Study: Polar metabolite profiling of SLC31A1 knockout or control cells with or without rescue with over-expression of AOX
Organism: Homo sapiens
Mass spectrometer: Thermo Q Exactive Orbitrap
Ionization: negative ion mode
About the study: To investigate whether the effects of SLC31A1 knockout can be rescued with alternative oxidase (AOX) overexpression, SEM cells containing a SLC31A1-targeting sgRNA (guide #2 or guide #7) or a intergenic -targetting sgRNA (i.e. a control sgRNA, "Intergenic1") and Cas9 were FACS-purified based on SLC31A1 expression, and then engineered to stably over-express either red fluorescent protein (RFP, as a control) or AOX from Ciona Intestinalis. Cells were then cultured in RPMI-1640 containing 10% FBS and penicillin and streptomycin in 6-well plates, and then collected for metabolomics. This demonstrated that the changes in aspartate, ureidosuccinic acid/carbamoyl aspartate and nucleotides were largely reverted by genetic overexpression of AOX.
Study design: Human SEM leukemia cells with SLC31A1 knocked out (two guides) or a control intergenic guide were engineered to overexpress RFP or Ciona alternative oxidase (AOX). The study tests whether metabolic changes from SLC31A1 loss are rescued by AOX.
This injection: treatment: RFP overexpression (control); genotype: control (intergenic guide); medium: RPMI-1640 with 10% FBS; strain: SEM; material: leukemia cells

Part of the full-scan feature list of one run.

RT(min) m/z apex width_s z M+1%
9.81 555.123 8.5e4 12 - -
9.81 371.047 8.4e4 10 - -
9.81 269.030 8.1e4 9 - -
9.81 321.065 7.9e4 15 - -
9.81 430.062 7.8e4 12 - -
9.81 375.058 7.5e4 4 - -
9.81 398.059 7.4e4 7 - -
9.81 456.010 6.5e4 4 - -
9.81 154.048 6.5e4 7 - -
9.84 346.057 1.3e6 15 - -
9.84 73.029 5.7e5 12 - -
9.84 152.981 4.0e5 27 - -
9.84 290.968 4.0e5 12 - -
9.84 423.040 4.0e5 18 - -
9.84 78.957 3.0e5 13 - -
9.84 98.025 2.9e5 171 - -
9.84 208.047 2.6e5 24 - -
9.84 447.991 2.1e5 17 1 40
9.84 320.063 1.8e5 43 - -
9.84 640.031 1.8e5 13 1 29
9.84 466.003 1.4e5 16 - -
9.84 214.049 1.3e5 9 - -
9.84 930.089 1.2e5 7 - -
9.84 167.045 1.1e5 16 - -
9.84 229.977 9.7e4 10 - -
9.84 505.105 8.3e4 13 - -
9.84 603.140 7.5e4 13 - -
9.84 247.967 6.9e4 9 - -
9.84 427.111 6.7e4 30 - -
9.86 636.058 7.1e4 13 - -
9.86 390.037 1.3e6 16 - -
9.86 119.035 1.2e6 55 - -
9.86 425.004 5.8e5 14 - -
9.86 78.959 5.4e5 16 - -
9.86 134.047 5.3e5 21 - -
9.86 441.050 3.8e5 16 1 20
9.86 102.028 2.4e5 28 - -
9.86 249.026 1.8e5 4 - -
9.86 199.171 1.7e5 25 - -
9.86 380.052 1.7e5 20 - -
9.86 246.975 1.5e5 9 - -
9.86 331.031 1.5e5 11 - -
9.86 347.043 1.4e5 15 - -
9.86 329.052 1.2e5 18 - -
9.86 159.030 1.0e5 6 - -
9.86 381.544 9.4e4 12 - -
9.86 364.058 9.0e4 9 - -
9.86 251.018 8.4e4 18 - -
9.86 225.041 8.2e4 6 - -
9.86 121.041 8.1e4 15 - -
9.86 421.100 8.1e4 4 - -
9.86 153.946 7.6e4 6 - -
9.86 446.075 7.4e4 16 - -
9.86 279.036 7.2e4 4 - -
9.86 276.988 6.6e4 6 - -
9.88 515.056 1.5e5 9 1 15
9.88 347.061 1.3e5 13 - -
9.88 658.038 1.3e5 15 - -
9.88 583.062 7.5e4 9 - -
9.89 323.029 7.6e5 12 1 12
9.89 853.060 5.8e5 10 - -
9.89 453.089 5.4e5 75 1 36
9.89 177.041 2.9e5 19 - -
9.89 405.029 1.9e5 27 - -
9.89 361.041 1.7e5 19 - -
9.89 481.039 1.6e5 11 - -
9.89 533.066 1.5e5 10 - -
9.89 100.988 1.5e5 9 - -
9.89 635.045 1.4e5 9 - -
9.89 423.115 1.3e5 24 - -
9.89 116.983 1.1e5 6 - -
9.89 487.021 9.4e4 9 - -
9.89 365.995 8.4e4 7 - -
9.89 319.048 7.9e4 4 - -
9.89 424.082 7.4e4 9 - -
9.89 312.938 7.3e4 4 - -
9.89 244.986 6.5e4 3 - -
9.89 230.986 6.5e4 4 - -
9.91 164.057 1.4e6 24 - -
9.91 130.999 8.1e5 22 - -
9.91 191.011 5.1e5 16 - -
9.91 147.024 4.9e5 16 - -
9.91 385.052 2.4e5 13 - -
9.91 147.077 2.3e5 18 - -
9.91 461.025 2.2e5 10 - -
9.91 87.006 2.0e5 9 - -
9.91 599.020 1.9e5 9 - -
9.91 617.034 1.9e5 12 - -
9.91 129.059 1.9e5 15 - -
9.91 520.991 1.5e5 13 1 34
9.91 423.059 1.3e5 12 - -
9.91 198.986 1.3e5 46 - -
9.91 177.004 1.3e5 25 - -
9.91 397.044 1.2e5 10 - -
9.91 284.042 1.2e5 4 - -
9.91 426.070 1.2e5 18 - -
9.91 422.076 1.1e5 12 - -
9.91 387.058 1.1e5 33 - -
9.91 365.037 1.0e5 12 - -
9.91 365.009 9.7e4 4 - -
9.91 444.017 9.7e4 16 - -
9.91 515.089 9.0e4 7 - -
9.91 404.066 7.7e4 15 - -
9.91 539.002 7.3e4 15 - -
9.91 533.101 7.2e4 10 - -
9.93 257.982 4.9e5 3 - -
9.93 140.983 2.0e5 21 - -
9.93 361.019 1.9e5 9 1 9
9.93 382.064 1.8e5 8 - -
9.93 601.073 1.7e5 6 - -
9.93 126.020 1.7e5 85 - -
9.93 502.980 1.5e5 27 - -
9.93 113.013 1.4e5 10 - -
9.93 619.085 1.0e5 10 - -
9.93 578.961 1.0e5 27 - -
9.93 297.083 9.9e4 4 - -
9.93 294.083 8.6e4 6 - -
9.93 175.087 8.4e4 9 - -
9.93 229.959 8.0e4 6 - -
9.93 240.051 7.7e4 3 - -
9.93 259.985 7.4e4 12 - -
9.93 241.218 7.3e4 6 - -
9.93 250.066 6.4e4 6 - -
9.95 302.534 7.5e5 10 - -
9.95 541.085 9.2e4 15 - -
9.96 231.051 1.2e6 12 1 10
9.96 256.237 1.5e5 17 - -
9.96 108.000 8.5e4 10 - -
9.96 159.030 7.0e4 6 - -
9.98 559.098 1.2e5 15 1 22
9.98 338.073 1.1e5 9 - -
9.98 172.025 1.6e5 33 - -
9.98 183.007 1.6e5 12 - -
9.98 191.093 1.5e5 10 - -
9.98 172.958 1.1e5 6 - -
9.98 253.050 1.1e5 4 - -
9.98 111.013 1.0e5 10 - -
9.98 134.025 7.3e4 6 - -
10.00 600.122 6.8e4 12 - -
10.01 613.144 1.3e5 12 - -
10.01 146.982 1.1e5 7 - -
10.01 208.986 8.6e4 23 - -
10.01 213.002 8.0e4 12 - -
10.01 123.056 6.3e4 7 - -
10.03 582.110 9.9e4 10 1 49
10.03 424.043 1.2e6 13 - -
10.03 406.032 1.0e6 13 - -
10.03 201.004 8.8e5 22 - -
10.03 417.053 7.5e5 18 1 18
10.03 440.999 3.2e5 9 - -
10.03 479.085 2.5e5 21 - -
10.03 251.041 2.1e5 17 - -
10.03 421.025 2.1e5 17 - -
10.03 283.068 2.0e5 8 - -
10.03 755.081 1.6e5 6 - -
10.03 233.011 1.5e5 9 - -
10.03 656.027 1.3e5 16 - -
10.03 456.993 1.2e5 11 1 11
10.03 377.035 1.1e5 10 - -
10.03 223.025 9.6e4 17 - -
10.03 294.084 9.6e4 4 - -
10.03 291.084 9.3e4 4 - -
10.03 164.035 9.2e4 10 - -
10.03 291.072 8.0e4 10 - -
10.03 518.976 7.3e4 16 - -
10.03 308.982 7.3e4 4 - -
10.03 531.051 6.6e4 10 - -
10.06 399.042 9.7e5 16 1 13
10.06 76.012 3.3e5 17 - -
10.06 118.998 2.8e5 12 - -
10.06 197.996 1.6e5 10 - -
10.06 189.021 1.6e5 21 - -
10.06 129.039 9.9e4 9 - -
10.06 74.991 9.5e4 9 - -
10.06 315.036 9.3e4 13 - -
10.06 187.098 8.1e4 9 - -
10.06 439.034 7.7e4 21 - -
10.06 75.026 6.5e4 9 - -
10.06 281.249 6.4e4 4 - -
10.08 422.027 1.3e6 11 - -
10.08 634.048 4.3e5 12 - -
10.08 199.171 1.6e5 76 - -
10.08 598.104 1.6e5 9 1 21
10.08 75.007 1.2e5 14 - -
10.08 84.009 1.1e5 23 - -
10.08 452.993 9.7e4 12 - -
10.08 84.017 9.4e4 6 - -
10.08 156.996 9.1e4 7 - -
10.08 242.031 7.9e4 12 - -
10.08 233.155 7.1e4 5 - -
10.10 437.019 6.6e5 12 - -
10.10 438.983 1.4e5 11 1 18
10.10 459.005 9.8e4 18 1 17
10.10 505.053 7.9e4 7 - -
10.11 343.078 1.1e5 24 - -
10.11 241.036 9.2e4 17 - -
10.11 864.053 6.7e4 6 - -
10.13 424.026 7.4e5 15 - -
10.13 72.993 2.6e5 11 - -
10.13 438.024 1.4e5 11 - -
